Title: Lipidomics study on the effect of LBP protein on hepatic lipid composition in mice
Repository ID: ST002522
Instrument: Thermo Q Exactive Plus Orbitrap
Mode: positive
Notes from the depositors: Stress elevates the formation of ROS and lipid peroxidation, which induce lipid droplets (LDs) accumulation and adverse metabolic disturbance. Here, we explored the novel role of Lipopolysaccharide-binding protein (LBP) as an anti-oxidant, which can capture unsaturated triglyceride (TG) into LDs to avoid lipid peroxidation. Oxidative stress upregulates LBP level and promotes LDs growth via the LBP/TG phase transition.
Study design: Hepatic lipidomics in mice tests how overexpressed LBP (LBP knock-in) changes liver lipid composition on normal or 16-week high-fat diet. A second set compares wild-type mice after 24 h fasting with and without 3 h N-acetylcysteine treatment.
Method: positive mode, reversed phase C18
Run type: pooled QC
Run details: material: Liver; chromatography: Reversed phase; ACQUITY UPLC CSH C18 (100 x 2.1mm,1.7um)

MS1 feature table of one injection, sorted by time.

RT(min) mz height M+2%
14.44 696.6178 1.5e6 10
14.44 701.5733 5.5e5 -
14.48 722.6338 2.9e6 18
14.48 727.5889 2.1e6 -
14.48 750.6650 9.0e5 -
14.48 872.7144 8.4e5 -
14.48 922.7293 4.7e5 -
14.51 944.7451 3.4e6 22
14.51 949.7001 3.0e6 20
14.51 607.5701 1.5e6 11
14.51 972.7720 1.4e6 -
14.51 965.6747 9.2e5 23
14.51 748.6493 7.0e5 -
14.51 482.9564 6.3e5 -
14.51 753.6049 6.1e5 -
14.51 791.5696 4.8e5 -
14.51 605.5520 4.1e5 -
14.53 699.5941 2.7e6 12
14.53 642.6073 1.8e6 -
14.53 694.6387 1.5e6 -
14.53 663.5367 1.0e6 11
14.53 715.5475 1.0e6 -
14.53 1272.1348 9.7e5 -
14.55 843.7371 1.4e6 -
14.55 631.5673 7.7e5 -
14.55 817.5792 3.7e5 -
14.60 1008.2986 6.4e6 66
14.60 1007.2944 6.2e6 -
14.60 673.5781 5.6e6 13
14.60 668.6230 1.9e6 10
14.60 1022.3098 1.5e6 64
14.60 1021.3105 1.3e6 -
14.60 689.5521 9.5e5 -
14.62 245.0671 2.1e6 -
14.62 245.3171 2.1e6 -
14.62 245.5667 1.9e6 -
14.62 760.6485 1.6e6 17
14.62 245.8165 1.2e6 -
14.62 765.6061 1.1e6 -
14.62 245.3252 1.1e6 -
